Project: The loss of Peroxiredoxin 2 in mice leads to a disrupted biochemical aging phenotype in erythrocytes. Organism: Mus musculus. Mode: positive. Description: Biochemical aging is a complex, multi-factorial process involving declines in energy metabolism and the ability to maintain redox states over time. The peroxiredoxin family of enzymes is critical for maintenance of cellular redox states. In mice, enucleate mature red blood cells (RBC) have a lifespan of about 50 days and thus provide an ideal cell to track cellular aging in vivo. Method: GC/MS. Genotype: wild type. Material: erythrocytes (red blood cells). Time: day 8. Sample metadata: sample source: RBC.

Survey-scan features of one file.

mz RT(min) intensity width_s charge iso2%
239.3 6.19 8.5e4 2 - -
240.2 6.19 7.9e4 1 - -
161.1 6.19 2.3e5 1 - -
128.1 6.19 2.2e5 3 - -
287.3 6.19 2.1e5 1 - -
252.0 6.19 1.8e5 1 - -
63.1 6.19 1.7e5 1 - -
289.5 6.19 1.7e5 1 - -
101.1 6.19 1.7e5 1 - -
290.8 6.19 1.7e5 1 - -
288.3 6.19 1.6e5 1 - -
88.1 6.19 1.6e5 1 - -
126.2 6.19 1.5e5 1 - -
219.1 6.19 1.5e5 1 - -
279.2 6.19 1.3e5 1 - -
202.6 6.19 1.3e5 1 - -
239.1 6.19 1.3e5 1 1 -
51.2 6.19 1.2e5 1 - -
129.9 6.19 1.2e5 2 - -
265.7 6.19 1.1e5 1 - -
96.1 6.19 1.0e5 3 - -
109.1 6.19 9.9e4 1 - -
81.1 6.19 9.3e4 1 - -
99.1 6.19 7.9e4 2 - -
54.1 6.19 7.8e4 1 - -
83.0 6.19 6.5e4 1 - -
53.1 6.20 9.9e4 1 - -
52.1 6.20 7.6e4 1 - -
95.0 6.20 7.0e4 3 - -
297.4 6.21 7.6e4 2 - -
160.1 6.22 2.7e5 2 - -
95.7 6.22 8.0e4 4 - -
171.1 6.22 1.4e5 1 - -
144.1 6.22 1.3e5 2 - -
281.1 6.22 1.3e5 3 - -
143.2 6.22 1.0e5 2 - -
169.4 6.22 9.0e4 3 - -
126.9 6.22 6.6e4 3 - -
142.2 6.22 6.5e4 1 - -
127.5 6.23 1.8e5 1 - -
98.1 6.23 7.2e4 1 - -
54.1 6.23 5.8e4 1 - -
68.2 6.23 8.2e4 3 - -
146.4 6.26 9.2e4 2 - -
75.7 6.27 7.2e4 1 - -
188.2 6.27 9.9e4 5 - -
68.6 6.27 8.8e4 2 - -
193.1 6.30 7.4e4 1 - -
96.2 6.30 6.7e4 5 - -
206.4 6.31 9.7e4 4 - -
146.7 6.32 2.1e5 3 - -
133.1 6.32 9.4e4 2 - -
146.0 6.32 6.3e4 2 - -
190.5 6.33 6.7e4 1 - -
299.3 6.33 1.3e5 1 - -
146.3 6.33 8.7e4 1 - -
187.9 6.33 8.1e4 3 - -
209.1 6.36 1.4e5 1 - -
281.0 6.37 7.4e4 3 - -
66.1 6.38 6.7e4 1 - -
146.6 6.40 1.3e5 3 - -
316.2 6.40 1.8e5 2 - -
174.1 6.40 6.9e4 1 - -
150.9 6.41 1.1e5 1 1 -
100.1 6.41 8.9e4 1 - -
266.1 6.41 6.9e4 2 - -
131.1 6.41 6.6e4 3 - -
315.0 6.41 6.4e4 1 - -
151.2 6.41 7.5e4 2 1 -
133.1 6.42 9.9e4 3 - -
216.2 6.43 1.7e5 1 - -
141.4 6.43 1.4e5 2 - -
140.2 6.43 1.2e5 2 - -
70.0 6.43 6.7e4 2 - -
72.1 6.43 1.9e5 3 - -
140.9 6.43 1.8e5 1 - -
59.1 6.43 7.8e4 3 - -
193.1 6.43 6.4e4 3 - -
120.1 6.43 8.0e4 2 1 -
267.0 6.43 5.9e4 4 - -
96.1 6.44 1.0e5 2 - -
56.1 6.45 1.6e5 1 - -
69.0 6.45 1.6e5 4 - -
195.2 6.45 6.0e4 1 - -
72.3 6.45 2.2e5 2 - -
112.1 6.45 1.9e5 1 - -
224.2 6.45 1.2e5 1 - -
98.2 6.45 6.0e4 2 - -
341.1 6.46 1.4e5 2 - -
206.5 6.46 1.2e5 4 - -
191.1 6.47 1.1e5 1 - -
149.1 6.47 8.1e4 2 - -
342.1 6.47 7.1e4 2 - -
281.1 6.48 1.4e5 1 - -
205.9 6.48 8.1e4 1 - -
174.2 6.49 1.5e5 1 - -
146.3 6.49 8.0e4 2 - -
283.2 6.49 6.7e4 1 - -
71.2 6.49 6.2e4 2 - -
74.9 6.50 1.6e5 2 - -
193.1 6.51 8.4e4 2 1 -
188.2 6.53 8.9e4 1 - -
120.1 6.53 6.2e4 3 - -
146.6 6.53 1.6e5 2 - -
282.2 6.53 7.5e4 2 - -
208.9 6.54 7.1e4 2 - -
148.1 6.55 1.5e5 3 - -
133.1 6.55 8.0e4 4 - -
205.7 6.55 5.9e4 2 - -
66.1 6.55 6.3e4 2 - -
71.4 6.56 6.0e4 1 - -
146.1 6.58 1.1e5 2 - -
281.2 6.58 1.7e5 2 - -
193.1 6.58 7.3e4 1 - -
74.2 6.58 1.4e5 2 - -
206.1 6.59 8.0e4 3 - -
192.1 6.60 1.1e5 3 - -
96.2 6.60 9.4e4 2 - -
299.2 6.61 8.0e4 2 - -
78.0 6.62 7.5e4 1 - -
143.1 6.62 6.1e4 1 - -
466.3 6.64 8.0e4 1 - -
282.2 6.65 6.4e4 1 - -
205.0 6.66 6.3e4 2 - -
146.0 6.67 9.1e4 3 - -
69.1 6.68 1.7e5 1 - -
72.5 6.72 1.6e5 2 - -
133.3 6.72 7.2e4 1 - -
146.5 6.73 1.8e5 2 - -
225.1 6.75 1.2e5 2 - -
76.1 6.75 1.2e5 2 - -
211.2 6.75 1.2e5 3 - -
151.1 6.75 1.1e5 1 - -
410.2 6.75 9.7e4 1 - -
145.4 6.75 9.4e4 2 - -
132.9 6.75 8.9e4 7 - -
283.1 6.75 8.3e4 1 - -
149.1 6.75 8.2e4 3 - -
282.2 6.75 8.0e4 2 - -
410.7 6.75 6.4e4 2 - -
229.1 6.75 6.0e4 1 - -
209.1 6.75 2.3e5 3 - -
280.9 6.75 1.8e5 3 - -
116.1 6.75 1.5e5 1 - -
221.2 6.75 1.0e5 1 - -
210.3 6.75 8.4e4 1 - -
100.0 6.75 7.9e4 1 - -
294.3 6.75 7.7e4 1 - -
232.2 6.75 7.4e4 1 - -
322.1 6.75 7.1e4 1 - -
226.1 6.75 6.4e4 1 - -
159.2 6.75 6.0e4 1 - -
102.2 6.75 6.0e4 1 - -
170.1 6.75 5.8e4 1 - -
70.0 6.75 2.1e5 1 - -
143.7 6.75 1.5e5 2 - -
71.1 6.75 7.3e4 3 - -
96.1 6.76 6.8e4 2 - -
133.2 6.76 6.0e4 3 - -
295.2 6.77 2.6e5 1 1 -
299.2 6.77 2.0e5 3 - -
279.2 6.77 1.9e5 1 - -
167.9 6.77 1.6e5 1 - -
191.1 6.77 1.5e5 3 - -
248.3 6.77 1.1e5 1 - -
193.2 6.77 1.0e5 2 - -
144.3 6.77 8.9e4 3 - -
300.2 6.77 7.1e4 1 - -
204.0 6.77 6.7e4 1 - -
72.0 6.77 2.4e5 3 - -
206.5 6.77 2.3e5 2 - -
168.3 6.77 1.3e5 2 - -
205.7 6.77 1.1e5 3 - -
192.1 6.77 9.3e4 4 - -
225.4 6.77 6.8e4 2 - -
100.1 6.77 6.8e4 2 - -
144.1 6.77 1.9e5 2 - -
160.2 6.77 1.4e5 1 - -
187.3 6.77 5.9e4 1 - -
70.1 6.78 2.2e5 1 - -
186.2 6.78 1.9e5 1 - -
59.1 6.78 1.0e5 3 - -
146.2 6.78 8.7e4 3 - -
117.2 6.78 8.5e4 3 - -
56.2 6.78 8.0e4 1 - -
98.1 6.78 6.9e4 1 - -
58.1 6.78 7.1e4 3 - -
143.1 6.78 6.5e4 4 - -
205.1 6.78 6.2e4 3 - -
145.0 6.79 7.2e4 1 - -
51.3 6.80 5.8e4 1 - -
86.2 6.82 1.0e5 2 - -
120.1 6.83 6.7e4 3 - -
188.1 6.84 7.0e4 1 - -
245.1 6.84 1.1e5 2 - -
96.3 6.85 1.0e5 2 - -
281.1 6.86 1.1e5 3 - -
221.1 6.87 7.2e4 2 - -
144.2 6.87 1.2e5 1 - -
78.0 6.88 6.3e4 2 - -
66.1 6.88 7.3e4 1 - -
208.1 6.89 1.4e5 5 - -
96.2 6.90 6.6e4 4 - -
131.0 6.90 1.3e5 2 - -
146.2 6.90 9.9e4 5 - -
209.2 6.90 9.6e4 1 - -
133.1 6.90 2.4e5 2 - -
202.7 6.90 1.6e5 1 - -
116.2 6.90 1.6e5 1 - -
306.2 6.90 1.4e5 1 - -
115.0 6.90 1.3e5 1 - -
189.1 6.90 1.2e5 2 - -
201.7 6.90 1.1e5 1 - -
117.1 6.90 1.0e5 1 - -
215.5 6.90 9.1e4 2 - -
134.2 6.90 7.9e4 1 - -
113.8 6.90 7.8e4 1 - -
221.3 6.90 7.4e4 1 - -
132.2 6.90 7.1e4 2 - -
100.9 6.90 6.4e4 1 - -
60.3 6.90 5.9e4 2 - -
59.1 6.91 1.9e5 2 - -
114.1 6.91 1.4e5 2 - -
255.4 6.91 1.3e5 1 - -
71.1 6.91 8.2e4 2 - -
70.1 6.91 7.9e4 2 - -
130.1 6.91 7.5e4 2 - -
85.2 6.91 6.4e4 2 - -
189.9 6.91 6.2e4 1 - -
84.1 6.91 5.9e4 2 - -
240.4 6.91 2.4e5 2 - -
239.7 6.91 1.7e5 1 - -
255.1 6.91 1.5e5 1 - -
257.2 6.91 1.2e5 1 - -
86.2 6.91 9.7e4 1 - -
83.9 6.91 9.2e4 2 - -
58.0 6.91 8.5e4 2 - -
103.1 6.91 8.0e4 2 - -
145.8 6.91 7.5e4 2 - -
156.1 6.91 7.4e4 1 - -
182.3 6.91 6.7e4 1 - -
115.5 6.91 6.7e4 1 - -
95.9 6.91 6.2e4 6 - -
205.9 6.92 6.4e4 1 - -
72.6 6.94 2.6e5 1 - -
76.3 6.95 1.2e5 1 - -
221.1 6.95 1.9e5 1 - -
198.1 6.95 6.7e4 1 - -
132.4 6.96 6.3e4 3 - -
126.2 6.97 6.0e4 1 - -
205.2 6.98 6.2e4 2 - -
146.6 7.00 1.4e5 1 - -
193.1 7.00 8.2e4 1 - -
119.8 7.00 7.2e4 2 - -
192.1 7.01 7.5e4 4 - -
281.1 7.02 1.1e5 3 - -
205.8 7.02 6.7e4 1 - -
117.1 7.03 1.2e5 2 - -
71.2 7.03 7.2e4 2 - -
74.1 7.03 1.4e5 2 - -
100.0 7.03 1.3e5 1 - -
58.2 7.03 1.3e5 2 - -
131.1 7.03 8.9e4 2 - -
59.0 7.03 7.9e4 2 - -
70.1 7.03 6.3e4 1 - -
172.2 7.04 1.8e5 1 - -
133.1 7.04 7.8e4 1 - -
68.2 7.04 7.3e4 1 - -
116.8 7.04 1.2e5 2 - -
188.2 7.05 6.6e4 2 - -
299.3 7.05 6.4e4 2 - -
77.5 7.05 5.9e4 2 - -
191.1 7.05 8.1e4 3 - -
206.6 7.05 1.3e5 3 - -
76.1 7.06 1.0e5 3 - -
66.1 7.07 7.0e4 2 - -
55.1 7.07 6.4e4 1 - -
99.0 7.08 8.7e4 1 - -
155.1 7.08 8.2e4 2 - -
56.1 7.08 1.6e5 2 - -
193.2 7.08 8.9e4 2 1 -
74.6 7.09 1.7e5 2 - -
111.3 7.09 5.9e4 2 - -
120.1 7.09 5.9e4 2 - -
96.1 7.09 1.8e5 2 - -
170.2 7.09 6.3e4 2 - -
146.0 7.10 1.1e5 2 - -
209.1 7.10 1.0e5 3 - -
291.3 7.10 2.7e5 1 - -
72.2 7.10 2.0e5 3 - -
100.3 7.10 1.3e5 2 - -
59.1 7.10 8.7e4 1 - -
131.2 7.10 8.4e4 1 - -
293.2 7.10 8.1e4 1 - -
130.2 7.10 7.3e4 1 - -
132.1 7.10 6.1e4 2 - -
74.1 7.11 2.5e5 2 - -
101.1 7.11 1.9e5 2 1 -
116.3 7.11 1.8e5 1 - -
292.3 7.11 1.4e5 1 - -
57.2 7.11 1.3e5 2 - -
148.1 7.11 1.1e5 2 - -
133.0 7.11 9.4e4 2 - -
118.1 7.11 7.3e4 1 - -
129.2 7.11 7.0e4 1 - -
100.0 7.11 6.2e4 2 - -
281.2 7.12 1.1e5 3 - -
191.0 7.14 9.2e4 3 - -
299.1 7.15 8.7e4 1 - -
149.1 7.16 6.3e4 1 - -
66.2 7.17 8.4e4 2 - -
72.2 7.17 1.1e5 3 - -
96.3 7.19 7.6e4 2 - -
133.1 7.19 6.5e4 5 - -
281.3 7.20 9.7e4 1 - -
193.0 7.20 5.9e4 2 - -
209.2 7.20 8.7e4 4 - -
131.2 7.20 6.3e4 2 - -
95.9 7.21 8.3e4 2 - -
59.1 7.21 6.3e4 2 - -
149.1 7.21 7.1e4 3 - -
170.0 7.23 6.4e4 1 - -
120.0 7.23 7.2e4 1 - -
66.1 7.23 7.2e4 3 - -
69.0 7.24 1.1e5 4 - -
191.1 7.24 8.4e4 2 - -
281.2 7.26 9.6e4 2 - -
206.3 7.27 9.6e4 6 - -
76.0 7.27 7.3e4 2 - -
191.1 7.28 6.5e4 2 - -
192.2 7.29 6.8e4 3 - -
299.1 7.29 6.4e4 2 - -
131.1 7.29 6.1e4 2 - -
146.6 7.31 1.7e5 1 - -
206.0 7.31 7.7e4 2 - -
145.2 7.31 6.3e4 1 - -
114.1 7.32 6.2e4 1 - -
148.1 7.32 9.7e4 4 - -
149.1 7.32 7.5e4 2 - -
270.2 7.32 6.5e4 1 1 -
193.2 7.36 7.1e4 1 - -
148.8 7.37 6.4e4 3 - -
59.0 7.37 7.1e4 2 - -
95.9 7.38 7.8e4 2 - -
244.2 7.39 1.1e5 2 - -
133.2 7.39 6.2e4 2 - -
149.1 7.40 7.9e4 2 - -
267.0 7.40 6.6e4 2 - -
96.2 7.41 1.6e5 1 - -
70.2 7.41 1.2e5 1 - -
69.1 7.41 1.2e5 6 - -
74.1 7.41 8.2e4 3 - -
209.1 7.41 7.9e4 2 - -
55.1 7.41 7.9e4 2 - -
110.0 7.41 7.1e4 1 - -
82.1 7.41 6.9e4 1 - -
75.0 7.41 2.5e5 2 - -
56.1 7.41 1.5e5 2 - -
72.2 7.42 1.3e5 4 - -
76.2 7.42 1.0e5 2 - -
133.0 7.43 8.8e4 2 - -
146.3 7.43 8.6e4 2 - -
68.6 7.43 8.2e4 2 - -
206.1 7.43 7.4e4 2 - -
281.2 7.44 1.1e5 3 - -
205.1 7.47 6.4e4 5 - -
120.0 7.48 6.6e4 1 - -
299.2 7.48 7.3e4 2 - -
192.1 7.48 6.8e4 5 - -
66.0 7.51 8.0e4 2 - -
120.2 7.51 7.1e4 1 - -
117.0 7.51 6.4e4 1 - -
191.1 7.51 9.1e4 3 - -
148.1 7.52 9.9e4 5 - -
190.3 7.52 6.0e4 3 - -
149.1 7.54 5.9e4 3 - -
74.1 7.54 9.6e4 2 - -
78.1 7.56 6.6e4 2 - -
72.2 7.57 1.0e5 6 - -
192.2 7.57 7.4e4 1 - -
131.2 7.59 7.5e4 1 - -
145.7 7.59 7.1e4 1 - -
77.0 7.61 1.6e5 11 - -
144.2 7.61 6.1e4 1 - -
149.2 7.62 7.3e4 3 - -
59.1 7.66 8.1e4 3 - -
71.6 7.66 6.1e4 1 - -
146.2 7.66 1.5e5 1 - -
188.3 7.66 1.3e5 1 1 -
230.1 7.66 7.5e4 1 - -
70.2 7.67 8.4e4 1 - -
281.2 7.68 1.0e5 2 - -
162.9 7.68 1.1e5 2 - -
76.2 7.69 1.3e5 2 - -
163.3 7.69 9.4e4 2 - -
96.1 7.71 7.2e4 3 - -
66.1 7.72 6.6e4 1 - -
71.2 7.74 2.4e5 2 - -
72.1 7.74 2.2e5 2 - -
58.1 7.74 9.5e4 1 - -
